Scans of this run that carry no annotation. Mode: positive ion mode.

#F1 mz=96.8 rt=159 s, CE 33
68.0	3
68.9	9
78.9	3
96.8	999

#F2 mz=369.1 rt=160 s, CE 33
110.0	50
185.0	999

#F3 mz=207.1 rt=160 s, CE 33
75.3	63
110.1	79
119.0	68
119.9	79
122.9	224
134.8	105
145.3	122
147.3	184
149.1	535
150.1	693
161.3	79
163.1	81
164.1	203
165.1	137
171.1	163
174.0	275
179.3	276
188.2	736
189.2	999
190.2	106
192.2	112
207.3	59

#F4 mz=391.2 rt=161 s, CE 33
206.2	85
207.1	999

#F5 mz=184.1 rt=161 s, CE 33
108.9	262
109.9	999
156.9	33
166.0	105
167.1	357

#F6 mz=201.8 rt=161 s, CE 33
102.2	42
141.3	57
144.8	66
155.1	100
156.0	97
159.1	51
165.1	45
166.1	97
167.1	125
169.0	430
170.1	77
173.1	69
183.0	619
184.0	999
185.0	739

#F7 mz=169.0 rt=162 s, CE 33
141.1	34
150.1	378
151.1	999

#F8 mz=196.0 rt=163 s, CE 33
163.1	174
163.8	999
177.1	43
178.0	47
179.0	30
181.8	59

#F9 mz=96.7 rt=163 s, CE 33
79.0	2
96.8	999

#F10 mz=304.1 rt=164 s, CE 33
199.0	202
286.8	999

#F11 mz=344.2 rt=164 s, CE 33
327.3	999

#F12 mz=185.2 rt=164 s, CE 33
109.0	75
109.9	999
139.0	60
152.8	41
157.0	61
166.1	149
166.9	735
168.0	168

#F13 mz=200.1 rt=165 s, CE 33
154.1	999
182.9	97

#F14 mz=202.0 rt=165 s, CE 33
154.1	60
155.1	335
156.0	999
184.0	44
185.0	117

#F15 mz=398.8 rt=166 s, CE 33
154.0	165
200.0	999

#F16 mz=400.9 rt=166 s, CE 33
154.0	137
155.0	43
156.0	65
200.0	999
201.1	496
202.1	489

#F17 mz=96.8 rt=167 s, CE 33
55.0	36
96.9	999

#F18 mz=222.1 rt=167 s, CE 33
84.0	84
119.0	71
127.0	55
150.9	106
159.0	54
161.1	106
163.0	166
165.1	190
175.2	144
176.2	115
177.1	171
178.2	160
179.2	116
189.0	122
189.9	211
193.1	83
194.2	82
203.1	518
204.0	999
205.1	539
206.2	124
207.0	82

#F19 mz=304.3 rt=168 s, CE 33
199.1	236
225.1	31
285.6	53
286.4	244
287.0	999

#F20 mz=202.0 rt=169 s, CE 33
154.0	49
155.0	280
155.9	999
183.1	33
184.1	123
185.0	147

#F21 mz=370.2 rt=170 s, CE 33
177.1	35
335.1	999
353.1	68

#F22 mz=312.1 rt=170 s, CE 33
163.1	71
293.7	38
295.0	999

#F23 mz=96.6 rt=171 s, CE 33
95.8	795
96.9	999

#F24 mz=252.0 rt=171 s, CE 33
235.0	999

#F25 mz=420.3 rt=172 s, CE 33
127.0	38
133.0	70
145.0	107
157.1	44
162.9	85
175.0	33
186.9	52
205.0	115
217.1	155
223.0	53
235.0	55
241.1	109
252.5	44
253.2	130
258.4	44
259.0	427
270.8	243
277.1	150
288.1	44
295.0	999
385.0	34
402.6	47

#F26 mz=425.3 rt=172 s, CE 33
275.1	42
293.2	999
294.2	109
317.4	40
407.4	35

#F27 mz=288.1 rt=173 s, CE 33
161.0	74
180.1	68
217.1	104
235.1	162
251.8	42
252.9	904
270.8	999

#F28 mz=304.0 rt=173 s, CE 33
111.1	32
198.6	41
199.3	271
285.8	95
286.5	355
287.1	999

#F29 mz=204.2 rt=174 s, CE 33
185.1	36
186.2	95
187.1	999

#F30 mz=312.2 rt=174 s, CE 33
162.9	94
294.9	999

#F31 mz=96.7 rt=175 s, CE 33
95.9	787
96.9	999

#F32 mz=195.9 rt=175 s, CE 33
163.1	142
164.0	999
177.1	52
178.1	33
181.6	57

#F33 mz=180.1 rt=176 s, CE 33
132.1	130
132.9	428
134.0	518
135.0	102
148.0	45
151.0	49
161.0	109
162.1	118
163.1	999
180.1	31

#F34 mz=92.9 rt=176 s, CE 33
60.9	319
75.0	44
91.0	22
92.9	999

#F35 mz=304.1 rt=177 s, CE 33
199.0	202
286.2	153
286.9	999

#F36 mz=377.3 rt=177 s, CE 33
243.2	999
244.2	133
359.2	167
360.3	34

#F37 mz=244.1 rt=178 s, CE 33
198.0	999
199.0	52
226.8	112

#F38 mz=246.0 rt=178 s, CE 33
199.2	129
200.0	999
229.0	123

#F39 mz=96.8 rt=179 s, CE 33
79.0	9
97.1	999

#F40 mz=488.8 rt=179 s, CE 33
198.0	193
199.0	31
200.2	104
244.1	999
245.2	238
246.1	474

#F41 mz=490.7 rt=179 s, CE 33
198.0	175
199.0	57
200.0	135
201.1	57
244.1	960
245.0	337
246.0	999
247.2	419
473.4	59

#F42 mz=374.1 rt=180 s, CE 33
132.2	73
185.0	382
212.0	999
213.0	201
244.1	109
245.9	118
253.0	116
290.3	75
314.8	119
317.2	140
328.4	226
329.3	140
338.3	80
340.9	302
342.8	516
355.4	294
356.2	543
357.2	747
358.2	163
358.9	334
360.3	183
361.0	224

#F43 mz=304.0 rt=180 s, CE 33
199.1	170
285.3	65
286.8	999

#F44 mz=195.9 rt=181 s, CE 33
150.1	61
162.9	48
163.8	420
178.0	999

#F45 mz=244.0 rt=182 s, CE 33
197.9	999
199.0	72
226.3	40
227.0	147

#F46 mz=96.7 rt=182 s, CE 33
95.8	890
96.9	999

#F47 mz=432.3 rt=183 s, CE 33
198.1	67
216.1	187
234.1	906
235.3	39
252.0	755
253.0	38
269.4	87
270.2	679
396.1	45
414.5	164
415.4	999

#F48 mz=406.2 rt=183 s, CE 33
151.0	50
167.2	46
209.2	999
226.6	53
227.2	269
374.2	572
375.3	93
389.1	56

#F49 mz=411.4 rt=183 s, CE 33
175.1	89
185.0	86
201.1	342
202.3	61
203.2	999
204.2	62
231.2	111
232.1	55
249.3	611
250.3	82
291.4	72
321.3	57
327.3	639
328.5	66
351.2	100
353.4	128
355.1	978
356.2	198
375.3	53
392.5	137
393.3	717
394.3	172

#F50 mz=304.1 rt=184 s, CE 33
199.2	259
285.4	58
286.4	275
287.0	999

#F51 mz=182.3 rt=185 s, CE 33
83.0	65
99.9	999
101.1	47
105.0	47
133.1	513
134.0	957
135.1	407
136.1	93
149.1	131
149.8	199
162.0	35
163.1	164
164.1	122
165.0	113
167.8	59
182.2	43

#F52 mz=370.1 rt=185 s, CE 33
159.1	36
176.9	144
327.5	54
335.3	999
352.0	66
352.8	413

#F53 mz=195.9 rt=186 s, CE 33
163.1	165
163.8	999
177.1	52
178.0	41
181.8	39

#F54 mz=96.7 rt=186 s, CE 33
53.0	1
69.0	5
96.8	999

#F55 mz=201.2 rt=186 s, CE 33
183.2	81
184.2	999
185.2	35

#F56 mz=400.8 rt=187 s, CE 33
122.1	156
162.9	110
174.1	165
190.1	423
238.2	62
239.2	215
251.0	298
259.1	61
269.4	118
279.3	71
295.0	311
344.3	62
351.5	482
352.2	999
355.3	70
366.8	66
368.0	87
381.3	120
382.4	165
383.3	200
384.5	108
385.3	96

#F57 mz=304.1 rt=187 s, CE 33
199.1	203
286.2	160
286.9	999

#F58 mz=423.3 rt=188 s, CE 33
261.1	999
262.1	116

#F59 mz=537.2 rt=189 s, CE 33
281.2	59
343.2	357
357.2	118
375.1	414
503.1	39
505.2	44
519.2	999
520.2	39

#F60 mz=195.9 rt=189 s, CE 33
162.9	112
163.8	999
177.2	58
178.1	48
181.9	42

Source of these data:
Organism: Nicotiana tabacum
This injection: material: leaf; strain: White Burley; method: LC-MS positive ion mode, Thermo LTQ
Title: M-CMV infected Nicotiana tabacum
